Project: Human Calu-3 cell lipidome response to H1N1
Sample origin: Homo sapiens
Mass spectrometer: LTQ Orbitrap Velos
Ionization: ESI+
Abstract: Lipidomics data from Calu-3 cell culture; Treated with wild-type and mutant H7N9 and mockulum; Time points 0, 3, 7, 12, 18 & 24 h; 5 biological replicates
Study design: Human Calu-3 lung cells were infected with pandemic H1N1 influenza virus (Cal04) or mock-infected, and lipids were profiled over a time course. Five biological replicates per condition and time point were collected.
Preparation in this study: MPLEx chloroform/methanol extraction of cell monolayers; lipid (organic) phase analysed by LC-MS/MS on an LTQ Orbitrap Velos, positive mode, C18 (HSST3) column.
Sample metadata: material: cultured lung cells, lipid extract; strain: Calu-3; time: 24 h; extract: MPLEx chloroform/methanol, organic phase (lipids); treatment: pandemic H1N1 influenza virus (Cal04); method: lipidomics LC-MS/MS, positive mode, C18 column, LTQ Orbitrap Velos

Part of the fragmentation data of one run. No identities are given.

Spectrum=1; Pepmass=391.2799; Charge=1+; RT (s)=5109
113.0575(0.312)
148.9733(0.814)
167.0128(0.209)
261.0289(0.202)
279.0586(1.000)
330.9874(0.042)
333.1700(0.026)
355.2187(0.022)
373.2702(0.091)
374.2940(0.036)
//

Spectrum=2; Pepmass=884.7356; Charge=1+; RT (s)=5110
184.0128(1.000)
599.4207(0.026)
601.9380(0.034)
618.4650(0.025)
620.5610(0.027)
799.9202(0.028)
824.6276(0.076)
825.7111(0.059)
848.6172(0.027)
866.4833(0.103)
867.4592(0.085)
//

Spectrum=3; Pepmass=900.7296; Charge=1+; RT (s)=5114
184.0539(1.000)
265.1476(0.124)
492.3723(0.130)
577.5897(0.124)
600.5814(0.108)
601.6486(0.953)
603.4847(0.355)
618.1303(0.113)
621.5948(0.214)
840.6329(0.222)
841.7285(0.884)
857.4136(0.125)
871.0482(0.108)
876.7178(0.242)
882.4788(0.316)
883.2834(0.437)
884.0336(0.979)
885.4684(0.108)
//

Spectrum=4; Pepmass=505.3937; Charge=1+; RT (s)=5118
281.0889(0.049)
341.3167(0.043)
393.3230(0.054)
419.2463(0.064)
420.9840(0.052)
430.0888(0.052)
443.4351(0.044)
445.1816(0.310)
446.2811(0.243)
447.1966(0.182)
459.3694(0.077)
461.2566(0.060)
469.4454(0.098)
470.3596(0.091)
475.5199(0.052)
487.4070(1.000)
488.4212(0.419)
496.7203(0.173)
//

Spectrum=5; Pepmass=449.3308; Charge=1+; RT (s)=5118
141.1552(0.089)
179.0558(0.066)
261.1187(0.111)
290.2375(0.169)
291.1694(0.165)
309.1912(0.130)
323.0970(0.060)
361.2467(0.086)
363.0408(0.102)
367.4034(0.086)
389.1406(0.501)
391.0913(0.408)
403.2941(0.066)
405.4926(0.094)
407.2522(0.144)
413.2745(0.122)
431.3527(1.000)
432.2089(0.475)
//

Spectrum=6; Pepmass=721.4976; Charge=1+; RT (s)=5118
121.0637(0.022)
133.0840(0.139)
177.1097(0.041)
184.0706(1.000)
185.0742(0.207)
186.0751(0.050)
247.2021(0.067)
291.2278(0.119)
398.9955(0.021)
//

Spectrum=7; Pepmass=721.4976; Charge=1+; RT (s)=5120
183.9981(0.162)
185.1219(0.062)
186.0512(0.035)
364.3018(0.033)
395.8665(0.023)
526.6444(0.024)
599.5366(0.026)
616.2211(0.023)
622.2808(0.029)
662.5594(0.052)
663.5170(0.038)
664.5101(0.055)
665.3365(0.032)
703.4644(0.024)
704.4537(0.143)
705.5046(1.000)
706.6738(0.030)
713.7194(0.061)
//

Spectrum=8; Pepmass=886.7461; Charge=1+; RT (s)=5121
183.9987(1.000)
185.1079(0.065)
186.0291(0.116)
461.3461(0.070)
504.3593(0.048)
506.0337(0.100)
601.9711(0.059)
630.5436(0.095)
701.9086(0.071)
733.5601(0.058)
756.8586(0.062)
799.9475(0.049)
826.4851(0.214)
827.8566(0.080)
850.4200(0.067)
868.7068(0.430)
869.7406(0.274)
878.0327(0.055)
//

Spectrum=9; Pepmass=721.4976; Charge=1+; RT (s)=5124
184.0135(1.000)
185.0194(0.106)
437.2925(0.043)
453.4528(0.063)
538.6318(0.046)
594.5405(0.090)
595.5150(0.142)
635.9172(0.061)
645.3417(0.066)
647.4969(0.068)
661.4575(0.266)
662.5189(0.052)
663.4198(0.077)
677.2834(0.058)
678.7689(0.049)
702.7793(0.169)
703.6780(0.287)
704.4634(0.085)
//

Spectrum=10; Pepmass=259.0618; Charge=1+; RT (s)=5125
117.0599(0.088)
159.1150(0.199)
161.1349(0.101)
163.0808(0.099)
175.1590(0.179)
176.9344(0.102)
183.0891(0.083)
199.1659(0.437)
201.2036(0.228)
212.9346(0.132)
215.2461(0.259)
216.0873(0.246)
217.1202(0.583)
223.2274(0.256)
227.0892(0.153)
231.2211(0.105)
241.1515(1.000)
242.2152(0.212)
//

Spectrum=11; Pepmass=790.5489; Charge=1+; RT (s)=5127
124.9987(0.022)
128.1053(0.085)
133.0841(0.052)
146.9795(0.027)
164.0066(0.023)
184.0707(1.000)
185.0743(0.118)
186.0742(0.039)
607.4981(0.022)
649.5064(0.055)
731.4877(0.026)
790.5521(0.056)
//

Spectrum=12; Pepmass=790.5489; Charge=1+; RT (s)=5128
184.0295(0.400)
505.4799(0.236)
531.7064(0.156)
591.3045(0.467)
605.6959(0.469)
649.6624(0.221)
663.4951(0.195)
672.9661(0.234)
692.0961(0.278)
692.9900(0.188)
712.6942(0.179)
728.0408(0.162)
730.2102(0.190)
731.5741(0.607)
747.5034(0.323)
772.6021(1.000)
773.5530(0.653)
781.7284(0.206)
//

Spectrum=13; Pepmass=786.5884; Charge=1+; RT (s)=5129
184.0587(1.000)
466.2559(0.027)
502.4155(0.028)
522.3357(0.041)
601.7009(0.029)
617.3902(0.044)
619.1090(0.023)
667.5852(0.027)
686.5293(0.027)
694.6952(0.027)
698.8866(0.046)
726.3982(0.058)
727.6208(0.061)
728.5200(0.042)
752.4076(0.022)
755.9537(0.029)
768.5573(0.158)
769.6278(0.136)
//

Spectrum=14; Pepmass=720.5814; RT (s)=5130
184.0302(1.000)
184.9540(0.025)
186.0775(0.022)
393.0502(0.023)
532.4286(0.020)
537.4283(0.023)
579.4617(0.024)
580.5709(0.040)
594.5493(0.063)
635.2812(0.057)
660.3727(0.111)
662.3073(0.052)
676.4634(0.032)
678.0844(0.021)
684.2557(0.032)
702.3097(0.153)
703.4314(0.058)
711.2313(0.035)
//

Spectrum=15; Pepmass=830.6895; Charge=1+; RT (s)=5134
184.0074(1.000)
184.9194(0.027)
566.5123(0.036)
574.7722(0.045)
590.5840(0.029)
662.5508(0.020)
689.8995(0.038)
771.5385(0.038)
795.2247(0.022)
812.6562(0.058)
813.4633(0.053)
//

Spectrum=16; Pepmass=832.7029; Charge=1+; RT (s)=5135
183.9839(1.000)
185.0096(0.030)
186.1027(0.044)
355.0292(0.065)
594.5510(0.040)
745.6506(0.045)
772.4473(0.035)
773.5677(0.095)
774.6843(0.028)
778.8107(0.020)
791.0254(0.033)
814.4158(0.050)
815.3199(0.025)
//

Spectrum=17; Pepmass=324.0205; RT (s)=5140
263.9689(1.000)
265.0172(0.474)
266.1981(0.038)
277.1800(0.025)
278.2065(0.027)
280.1411(0.036)
281.1832(0.035)
282.3476(0.022)
287.3188(0.025)
288.3046(0.028)
305.3726(0.070)
306.2486(0.240)
//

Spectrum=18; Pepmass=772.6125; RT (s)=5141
183.9642(1.000)
383.2360(0.025)
481.3717(0.037)
483.4957(0.026)
504.4236(0.029)
532.2518(0.027)
552.7156(0.030)
586.7998(0.030)
599.5837(0.035)
712.4515(0.028)
713.6678(0.129)
715.5494(0.028)
728.3589(0.025)
729.4552(0.090)
738.4734(0.036)
740.5529(0.032)
754.9200(0.310)
763.5504(0.044)
//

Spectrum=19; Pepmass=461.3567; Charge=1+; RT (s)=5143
123.0441(0.072)
141.1335(0.145)
193.0881(0.105)
271.0287(0.115)
289.2483(0.340)
303.1104(0.313)
307.2200(0.167)
329.2305(0.089)
376.1727(0.084)
379.0933(0.068)
387.2250(0.071)
399.3332(0.082)
401.2210(0.677)
403.3023(0.859)
418.3175(0.102)
419.3974(0.125)
443.3242(1.000)
444.2909(0.563)
//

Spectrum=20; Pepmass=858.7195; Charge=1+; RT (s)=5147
183.9951(1.000)
184.9930(0.026)
799.7949(0.028)
840.7339(0.043)
841.5580(0.022)
//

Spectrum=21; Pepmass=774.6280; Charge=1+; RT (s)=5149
184.0228(1.000)
185.0944(0.049)
510.4230(0.041)
565.1671(0.021)
610.5369(0.026)
630.9515(0.030)
633.8448(0.027)
696.5889(0.023)
714.8236(0.038)
731.6654(0.285)
738.7968(0.032)
742.5652(0.026)
751.5457(0.046)
756.5857(0.168)
757.5079(0.038)
//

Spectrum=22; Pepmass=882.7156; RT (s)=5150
183.9919(0.360)
504.3985(0.029)
578.3490(0.029)
599.6044(0.093)
600.4808(0.057)
601.5234(0.027)
604.8600(0.027)
625.4585(0.034)
626.4935(0.096)
654.9128(0.026)
704.5171(0.024)
797.5680(0.047)
822.6232(0.231)
823.6908(1.000)
846.4971(0.037)
847.3627(0.033)
864.0828(0.028)
864.8071(0.046)
//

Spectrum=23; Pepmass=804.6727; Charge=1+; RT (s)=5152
183.9684(1.000)
185.0497(0.116)
441.2623(0.065)
453.2990(0.062)
559.4746(0.045)
591.4394(0.089)
619.6789(0.062)
663.6112(0.078)
730.4059(0.121)
739.2360(0.078)
744.8351(0.056)
745.4750(0.370)
748.4539(0.071)
760.6477(0.052)
761.5284(0.099)
772.3542(0.051)
786.6858(0.269)
787.6641(0.180)
//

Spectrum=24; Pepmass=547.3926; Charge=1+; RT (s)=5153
95.0849(0.021)
121.0632(0.030)
133.0840(0.110)
165.0885(0.033)
177.1091(0.022)
179.0241(0.043)
193.0103(0.112)
248.2054(0.021)
263.0145(0.099)
291.0103(0.023)
291.2288(0.023)
292.2334(0.037)
305.1339(1.000)
467.2122(0.048)
547.3886(0.027)
//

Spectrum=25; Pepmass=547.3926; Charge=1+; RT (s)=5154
193.0385(0.027)
305.0955(1.000)
323.1877(0.210)
417.2713(0.098)
435.2557(0.572)
459.3230(0.022)
471.4221(0.020)
485.4916(0.034)
487.2021(0.084)
488.0842(0.051)
489.2805(0.100)
503.3453(0.020)
528.7570(0.033)
529.5164(0.260)
530.5018(0.457)
538.5035(0.024)
//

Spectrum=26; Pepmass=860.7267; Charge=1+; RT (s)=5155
183.9929(1.000)
185.0580(0.288)
186.0410(0.111)
395.3552(0.052)
563.8787(0.057)
578.2574(0.055)
596.6147(0.065)
604.2186(0.084)
616.6957(0.052)
773.1426(0.085)
800.4105(0.189)
801.2235(0.174)
802.1033(0.107)
803.0287(0.085)
816.4725(0.062)
824.7981(0.072)
842.6246(0.177)
843.7493(0.241)
//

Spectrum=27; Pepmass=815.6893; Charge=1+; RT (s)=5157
184.0360(1.000)
185.0669(0.058)
441.3142(0.050)
488.5235(0.055)
559.4285(0.318)
573.0254(0.059)
587.5607(0.058)
601.6112(0.059)
646.9579(0.087)
661.8630(0.064)
727.2264(0.065)
755.5039(0.139)
756.6536(0.136)
757.4863(0.157)
773.4672(0.058)
777.7032(0.071)
797.6232(0.497)
798.3936(0.228)
//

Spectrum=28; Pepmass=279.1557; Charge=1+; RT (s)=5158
130.0323(0.061)
149.0131(0.240)
163.1984(0.069)
167.0744(0.158)
173.1073(0.057)
192.0733(0.071)
205.1454(0.483)
217.1379(0.110)
219.1283(0.219)
221.1829(0.325)
223.0778(0.136)
233.0959(0.137)
235.2113(0.186)
243.1972(0.133)
247.1382(0.123)
251.1214(0.071)
261.2199(1.000)
262.2344(0.302)
//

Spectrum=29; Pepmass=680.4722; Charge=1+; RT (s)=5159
424.2235(0.097)
435.4160(0.056)
467.5315(0.074)
568.4881(0.104)
595.2571(0.188)
597.9569(0.061)
606.3882(0.076)
608.5273(0.132)
617.1049(0.056)
619.7568(0.177)
620.5009(0.174)
622.2150(0.233)
624.5309(0.317)
635.3850(0.090)
641.9955(0.051)
644.2491(0.079)
662.3696(1.000)
663.4857(0.845)
//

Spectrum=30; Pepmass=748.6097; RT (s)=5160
183.9807(1.000)
185.0640(0.083)
186.1198(0.029)
364.1974(0.138)
385.3446(0.101)
510.5534(0.030)
548.5527(0.033)
563.6340(0.111)
607.6080(0.051)
650.5519(0.032)
663.1384(0.034)
688.1775(0.102)
690.0514(0.054)
705.3342(0.056)
718.6459(0.027)
729.7505(0.034)
730.6505(0.195)
731.6876(0.117)
//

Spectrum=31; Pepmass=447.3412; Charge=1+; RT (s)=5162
99.1159(0.146)
141.0681(0.719)
149.0275(0.029)
167.0482(0.044)
289.0024(1.000)
307.2120(0.241)
331.1158(0.055)
345.0666(0.044)
359.1927(0.050)
387.1439(0.198)
389.1995(0.146)
403.3312(0.035)
404.8860(0.034)
406.3390(0.033)
429.3362(0.447)
430.3438(0.107)
431.2399(0.038)
447.3430(0.604)
//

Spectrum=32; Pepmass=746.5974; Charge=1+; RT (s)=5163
183.9931(1.000)
547.3740(0.111)
605.6350(0.288)
686.5172(0.047)
703.5311(0.033)
727.9229(0.029)
728.6808(0.077)
729.6500(0.091)
//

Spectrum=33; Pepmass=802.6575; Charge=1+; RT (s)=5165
183.9838(1.000)
482.6798(0.041)
560.5840(0.048)
564.3821(0.024)
574.4691(0.034)
586.5358(0.023)
617.6401(0.021)
661.5734(0.042)
671.6466(0.025)
679.5497(0.051)
716.3931(0.025)
742.6072(0.051)
744.8220(0.021)
759.5759(0.034)
784.5905(0.167)
785.8418(0.068)
//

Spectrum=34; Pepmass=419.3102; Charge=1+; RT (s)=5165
95.0845(0.056)
97.1001(0.066)
109.1000(0.059)
117.0684(0.069)
135.0785(0.296)
137.0928(0.044)
149.0211(1.000)
169.0790(0.052)
189.2048(0.043)
205.9609(0.056)
207.9625(0.090)
260.2971(0.053)
275.9681(0.109)
318.9633(0.157)
330.0496(0.043)
360.8334(0.498)
361.1689(0.091)
401.2175(0.047)
//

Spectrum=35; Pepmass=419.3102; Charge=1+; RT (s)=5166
127.0915(0.421)
149.0334(0.151)
167.0863(0.024)
193.0867(0.033)
261.1571(0.032)
265.2742(0.023)
275.0981(1.000)
289.3276(0.030)
293.1263(0.276)
303.2624(0.039)
359.0865(0.172)
360.1393(0.028)
361.1792(0.115)
378.2382(0.039)
401.2450(0.421)
402.2049(0.158)
410.1747(0.038)
411.0370(0.037)
//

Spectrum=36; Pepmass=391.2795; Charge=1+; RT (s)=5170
71.1002(0.080)
148.9600(0.760)
167.0410(0.186)
260.2431(0.037)
261.0933(0.230)
279.1125(1.000)
331.1788(0.046)
333.2029(0.033)
373.3179(0.102)
374.1309(0.027)
//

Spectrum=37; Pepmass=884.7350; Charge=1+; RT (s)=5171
184.0152(1.000)
504.4847(0.030)
600.6439(0.033)
602.6214(0.024)
618.5653(0.027)
628.3887(0.052)
797.4679(0.024)
824.7366(0.056)
825.7656(0.051)
826.9780(0.023)
842.0942(0.027)
866.4786(0.030)
//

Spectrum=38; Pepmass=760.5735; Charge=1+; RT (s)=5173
184.0264(1.000)
281.0139(0.028)
283.1391(0.023)
431.1837(0.021)
504.2008(0.022)
505.1699(0.041)
547.3795(0.056)
619.6959(0.041)
675.2266(0.022)
700.3992(0.024)
702.2291(0.048)
703.1611(0.036)
742.5173(0.121)
743.6534(0.076)
//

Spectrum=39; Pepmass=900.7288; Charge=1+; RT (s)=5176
184.1049(1.000)
492.5422(0.120)
575.6138(0.096)
591.6968(0.091)
599.6774(0.142)
601.5753(0.679)
603.4430(0.469)
621.6122(0.238)
695.9585(0.105)
715.8444(0.112)
824.9398(0.103)
840.9569(0.184)
841.6912(0.732)
843.8845(0.116)
856.4935(0.267)
882.4777(0.351)
883.3556(0.619)
884.0262(0.475)
//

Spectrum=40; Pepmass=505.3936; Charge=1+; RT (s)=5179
263.2407(0.072)
289.1873(0.072)
367.2928(0.070)
403.3172(0.067)
431.4077(0.075)
445.2421(0.400)
446.3911(0.241)
447.3193(0.193)
460.3895(0.090)
461.4114(0.119)
464.0896(0.098)
469.2941(0.067)
475.4123(0.126)
487.4272(1.000)
488.3146(0.387)
489.2636(0.073)
496.7467(0.406)
497.4189(0.202)
//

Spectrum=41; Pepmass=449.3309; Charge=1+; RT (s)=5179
95.0843(0.173)
109.0998(0.186)
137.9977(0.390)
150.0251(0.222)
161.9982(0.259)
179.0241(0.724)
192.9560(0.174)
224.0874(0.167)
224.9754(0.662)
225.7851(0.181)
241.0038(0.159)
266.0016(0.277)
266.9821(1.000)
286.1205(0.162)
304.9414(0.456)
333.4037(0.183)
363.7240(0.161)
391.2182(0.266)
//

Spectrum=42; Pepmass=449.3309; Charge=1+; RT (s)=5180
141.0610(0.095)
179.0652(0.076)
290.1732(0.089)
291.3593(0.144)
309.2557(0.115)
335.9046(0.070)
347.2236(0.073)
361.4115(0.091)
373.7652(0.061)
375.2277(0.105)
389.1849(0.422)
390.0489(0.068)
391.2546(0.377)
392.7732(0.063)
405.7520(0.155)
428.6921(0.069)
431.3651(1.000)
432.3673(0.386)
//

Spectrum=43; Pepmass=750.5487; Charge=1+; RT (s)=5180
184.0706(1.000)
185.0741(0.198)
186.0752(0.069)
361.2667(0.032)
387.2836(0.075)
398.9897(0.088)
399.9905(0.091)
400.9910(0.176)
//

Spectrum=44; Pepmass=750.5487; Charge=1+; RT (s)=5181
184.1132(0.754)
185.0979(0.204)
361.2432(0.204)
364.2643(0.547)
387.2483(0.326)
390.3836(0.681)
535.7037(0.142)
630.3730(0.146)
647.3087(0.177)
665.4584(0.150)
690.0801(0.320)
691.3298(0.282)
692.0081(0.633)
692.8254(0.317)
707.6426(0.187)
715.4247(0.140)
732.6138(1.000)
733.4574(0.165)
//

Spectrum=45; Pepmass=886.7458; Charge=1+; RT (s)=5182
184.0143(1.000)
185.0198(0.213)
186.0224(0.097)
345.1065(0.069)
599.6041(0.086)
644.5399(0.067)
738.4480(0.072)
801.7706(0.110)
812.5463(0.071)
823.6532(0.103)
825.9623(0.171)
826.6580(0.224)
827.7208(0.118)
828.9249(0.121)
868.1957(0.248)
868.9315(0.304)
869.6108(0.367)
871.9647(0.071)
//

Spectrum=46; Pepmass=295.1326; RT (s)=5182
95.0844(0.292)
109.0997(0.376)
116.9659(0.298)
123.1154(0.367)
137.0944(0.241)
137.9991(0.499)
149.1300(0.256)
161.9976(0.389)
179.0240(1.000)
193.0290(0.279)
207.0966(0.544)
222.9742(0.248)
224.9763(0.507)
225.0389(0.294)
237.1072(0.242)
251.9855(0.366)
277.1337(0.383)
277.2043(0.543)
//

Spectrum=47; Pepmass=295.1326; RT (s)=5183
123.1267(0.054)
137.1578(0.044)
159.1223(0.049)
165.1098(0.054)
179.1272(0.158)
185.1373(0.044)
193.0704(0.083)
207.0648(0.040)
217.1280(0.067)
221.1877(0.044)
235.0395(0.255)
237.0834(0.251)
239.0710(0.072)
249.1774(0.091)
259.1030(0.106)
263.2999(0.063)
277.1387(1.000)
278.1866(0.134)
//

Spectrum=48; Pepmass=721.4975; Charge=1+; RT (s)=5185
183.9758(1.000)
184.9302(0.081)
397.3615(0.053)
465.3124(0.075)
579.1746(0.055)
589.4795(0.066)
594.6855(0.067)
595.6282(0.051)
636.5952(0.063)
661.3882(0.354)
662.9205(0.192)
663.6189(0.054)
665.4258(0.047)
676.9354(0.056)
678.9081(0.048)
702.9214(0.150)
703.6980(0.330)
704.7528(0.133)
//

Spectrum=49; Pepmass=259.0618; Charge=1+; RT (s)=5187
146.9948(0.139)
149.0614(0.119)
156.9778(0.112)
158.9005(0.113)
171.1295(0.098)
175.1766(0.308)
198.1506(0.137)
199.2264(0.253)
200.0624(0.102)
201.1998(0.138)
203.0700(0.262)
213.1590(0.185)
217.0892(0.617)
227.2248(0.100)
231.1947(0.219)
240.2314(0.131)
241.2321(1.000)
242.1070(0.179)
//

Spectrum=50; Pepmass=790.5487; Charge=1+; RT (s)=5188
120.9643(0.021)
124.9985(0.036)
128.1055(0.065)
133.0839(0.069)
146.9794(0.029)
184.0705(1.000)
185.0744(0.129)
186.0752(0.044)
607.4860(0.020)
649.5077(0.048)
//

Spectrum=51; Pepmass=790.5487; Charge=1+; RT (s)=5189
184.0429(0.328)
505.3834(0.192)
523.3636(0.120)
534.5022(0.210)
584.5589(0.118)
591.3380(0.521)
605.6026(0.534)
660.7144(0.141)
663.5052(0.163)
697.3546(0.164)
730.7849(0.129)
731.7576(1.000)
747.1470(0.367)
747.9095(0.138)
754.4993(0.125)
768.4888(0.204)
772.6625(0.647)
773.6006(0.617)
//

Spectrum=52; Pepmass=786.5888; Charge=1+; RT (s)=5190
183.9520(1.000)
460.1890(0.026)
502.5413(0.051)
504.4351(0.043)
522.5386(0.065)
546.4835(0.046)
635.6422(0.035)
640.2122(0.039)
698.2375(0.029)
701.1648(0.077)
726.6852(0.100)
727.9877(0.033)
740.7002(0.025)
742.5756(0.055)
750.6211(0.049)
768.4449(0.209)
769.2943(0.081)
777.7455(0.045)
//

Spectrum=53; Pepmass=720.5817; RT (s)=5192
184.0198(1.000)
184.8953(0.025)
186.1852(0.026)
528.2699(0.020)
576.5006(0.021)
579.5382(0.064)
594.5317(0.049)
609.2885(0.020)
631.5555(0.023)
635.1938(0.023)
636.3301(0.030)
660.3639(0.067)
661.9275(0.037)
662.5824(0.035)
684.5439(0.041)
701.8174(0.048)
702.5120(0.170)
703.4760(0.093)
//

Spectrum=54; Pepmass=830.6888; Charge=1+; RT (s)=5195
183.9847(1.000)
574.5889(0.064)
588.6033(0.020)
689.7601(0.048)
770.5624(0.061)
786.4353(0.028)
787.5898(0.022)
812.4952(0.084)
//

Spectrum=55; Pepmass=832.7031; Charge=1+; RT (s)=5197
183.9828(1.000)
185.0415(0.065)
186.0439(0.028)
576.7659(0.034)
647.5015(0.024)
745.5488(0.067)
747.5334(0.029)
761.8169(0.022)
769.0283(0.037)
772.7128(0.036)
773.5104(0.041)
774.4272(0.034)
775.1323(0.027)
797.6589(0.042)
810.3262(0.028)
814.4924(0.043)
815.1844(0.110)
815.8912(0.022)
//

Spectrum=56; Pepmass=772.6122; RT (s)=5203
183.9895(1.000)
394.4487(0.034)
416.0233(0.030)
510.4087(0.035)
590.1489(0.057)
616.8973(0.036)
631.6110(0.046)
649.5896(0.034)
687.2842(0.026)
698.9758(0.044)
699.9885(0.033)
710.8223(0.068)
712.9698(0.080)
713.6436(0.095)
729.6377(0.092)
754.7789(0.173)
755.4138(0.057)
763.2948(0.042)
//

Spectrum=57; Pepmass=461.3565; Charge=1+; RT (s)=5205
95.0840(0.085)
109.0998(0.091)
123.1146(0.090)
133.0840(0.058)
137.1299(0.059)
137.9984(0.161)
149.0210(0.486)
179.0239(0.353)
205.9673(0.055)
207.9701(0.063)
222.9732(1.000)
223.9757(0.313)
224.9763(0.167)
235.2019(0.064)
387.8004(0.055)
403.2213(0.104)
457.1681(0.059)
459.1834(0.135)
//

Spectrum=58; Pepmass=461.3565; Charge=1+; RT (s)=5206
141.1655(0.163)
289.1942(0.378)
303.2165(0.118)
307.1924(0.181)
321.1248(0.131)
387.2730(0.098)
401.0894(0.913)
402.2949(0.144)
403.2279(1.000)
405.2294(0.106)
417.4409(0.102)
419.2907(0.127)
425.4456(0.158)
429.3477(0.092)
443.2513(0.784)
444.2925(0.435)
452.4782(0.149)
459.2224(0.220)
//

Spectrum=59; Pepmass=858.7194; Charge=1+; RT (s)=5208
184.0430(1.000)
185.0563(0.035)
594.6453(0.035)
816.4867(0.026)
841.5474(0.050)
858.7281(0.126)
//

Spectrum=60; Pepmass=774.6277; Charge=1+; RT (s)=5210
183.9920(1.000)
339.3534(0.024)
467.1104(0.022)
472.8641(0.023)
481.2123(0.021)
510.3033(0.024)
518.4916(0.029)
545.6182(0.022)
546.5726(0.029)
617.6614(0.025)
633.7634(0.053)
714.3452(0.028)
731.6158(0.243)
756.4382(0.104)
757.3877(0.054)
//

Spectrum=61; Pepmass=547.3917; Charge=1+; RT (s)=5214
121.0632(0.045)
133.0840(0.124)
134.0876(0.021)
165.0888(0.020)
177.1094(0.021)
179.0241(0.046)
193.0101(0.128)
248.2045(0.021)
263.0140(0.116)
291.2258(0.026)
292.2310(0.051)
305.1336(1.000)
467.2101(0.049)
//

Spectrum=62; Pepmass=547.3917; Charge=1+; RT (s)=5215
193.1646(0.036)
305.1011(1.000)
311.1188(0.026)
323.1695(0.224)
361.2227(0.032)
417.3159(0.071)
435.2243(0.727)
462.0107(0.049)
487.1353(0.140)
488.1225(0.035)
489.2226(0.089)
490.1605(0.031)
503.2072(0.036)
504.3523(0.024)
511.3930(0.035)
524.9062(0.031)
529.4484(0.281)
530.3749(0.530)
//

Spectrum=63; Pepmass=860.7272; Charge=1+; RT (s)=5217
183.9850(1.000)
185.0788(0.363)
185.9651(0.053)
357.3917(0.042)
462.4272(0.054)
509.6075(0.056)
519.9928(0.051)
576.2950(0.053)
625.4080(0.058)
675.5820(0.090)
692.5045(0.043)
719.6310(0.052)
773.5361(0.068)
775.5248(0.071)
801.9624(0.155)
830.3965(0.098)
842.6244(0.263)
843.6045(0.253)
//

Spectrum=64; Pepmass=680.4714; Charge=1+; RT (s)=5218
323.3760(0.065)
327.2772(0.065)
557.6402(0.116)
568.4288(0.092)
598.1821(0.084)
617.2563(0.103)
619.5081(0.122)
620.3926(0.248)
622.2513(0.284)
624.3897(0.545)
634.9415(0.096)
638.7061(0.088)
644.5211(0.068)
645.1768(0.077)
648.3027(0.098)
661.8419(0.172)
662.5051(1.000)
663.3935(0.949)
//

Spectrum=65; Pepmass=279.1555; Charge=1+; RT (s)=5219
135.0944(0.180)
149.0678(0.193)
159.0058(0.064)
161.1184(0.046)
163.1042(0.061)
167.0448(0.353)
191.0682(0.074)
193.2090(0.053)
201.0323(0.114)
205.0361(0.478)
217.1242(0.045)
219.1200(0.129)
223.0089(0.210)
233.1374(0.116)
237.0767(0.055)
243.2202(0.233)
261.1414(1.000)
262.2585(0.186)
//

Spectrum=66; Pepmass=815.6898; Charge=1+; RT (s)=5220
184.0038(1.000)
559.0620(0.084)
559.6694(0.175)
571.6886(0.068)
587.7261(0.074)
630.5222(0.074)
725.4963(0.082)
741.7748(0.081)
755.5714(0.405)
756.6769(0.294)
757.4390(0.166)
769.8986(0.077)
783.5273(0.082)
790.4849(0.126)
797.2250(0.079)
797.8324(0.943)
798.6777(0.103)
805.0302(0.068)
//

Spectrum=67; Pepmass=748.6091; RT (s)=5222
184.0477(1.000)
185.0421(0.059)
364.3029(0.132)
385.4301(0.070)
548.3809(0.032)
563.3433(0.114)
570.2087(0.025)
580.0299(0.026)
607.7098(0.081)
663.4656(0.040)
668.5061(0.027)
688.2959(0.098)
690.1335(0.072)
690.9005(0.033)
705.6047(0.093)
729.8890(0.042)
730.7373(0.171)
731.6017(0.111)
//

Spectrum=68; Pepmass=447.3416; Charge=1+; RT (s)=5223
117.0296(0.036)
141.1118(0.035)
149.0212(1.000)
223.9707(0.063)
224.9718(0.068)
247.2114(0.037)
251.8535(0.032)
266.0026(0.061)
//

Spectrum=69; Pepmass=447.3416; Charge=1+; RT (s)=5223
141.0413(0.619)
148.9908(0.034)
289.0829(1.000)
307.1388(0.377)
350.2079(0.021)
387.2866(0.082)
388.2523(0.028)
389.1349(0.100)
389.9337(0.035)
391.2643(0.028)
403.3523(0.040)
404.2088(0.021)
411.4833(0.022)
429.4713(0.176)
//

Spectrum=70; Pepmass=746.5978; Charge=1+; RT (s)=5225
183.9812(1.000)
185.0692(0.023)
547.4207(0.096)
605.5674(0.233)
685.8105(0.023)
686.6047(0.025)
703.5706(0.047)
728.4962(0.089)
729.5376(0.079)
//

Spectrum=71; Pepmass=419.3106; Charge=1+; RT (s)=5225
106.8648(0.047)
109.0995(0.055)
135.0785(0.217)
149.0212(1.000)
205.9601(0.060)
207.9661(0.076)
217.0580(0.040)
224.9709(0.069)
231.1655(0.049)
268.0324(0.040)
275.9692(0.095)
318.9631(0.107)
325.3248(0.041)
340.2191(0.039)
359.0391(0.059)
360.8341(0.537)
361.1673(0.083)
401.2639(0.040)
//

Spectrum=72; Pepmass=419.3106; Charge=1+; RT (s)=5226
127.0654(0.469)
141.0529(0.021)
149.0313(0.120)
261.1806(0.030)
265.2444(0.037)
275.0772(1.000)
293.1493(0.292)
297.2016(0.028)
307.2359(0.021)
335.0131(0.024)
359.0985(0.172)
360.0956(0.051)
361.1362(0.066)
363.2188(0.033)
376.1315(0.034)
383.2586(0.029)
401.2710(0.242)
402.3750(0.123)
//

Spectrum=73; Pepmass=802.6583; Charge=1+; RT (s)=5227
183.9719(1.000)
185.1445(0.072)
371.1855(0.032)
482.4394(0.028)
495.3970(0.027)
546.4794(0.042)
566.7632(0.023)
575.6151(0.037)
661.7302(0.024)
724.9609(0.025)
741.0474(0.030)
742.5153(0.078)
744.3433(0.024)
759.5201(0.090)
767.0507(0.027)
784.5972(0.177)
785.8405(0.030)
//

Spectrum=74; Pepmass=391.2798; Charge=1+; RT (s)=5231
113.0828(0.328)
148.9610(0.938)
167.0341(0.179)
260.2931(0.061)
261.1272(0.188)
279.1533(1.000)
331.1575(0.054)
333.1277(0.027)
373.2849(0.103)
374.2136(0.029)
//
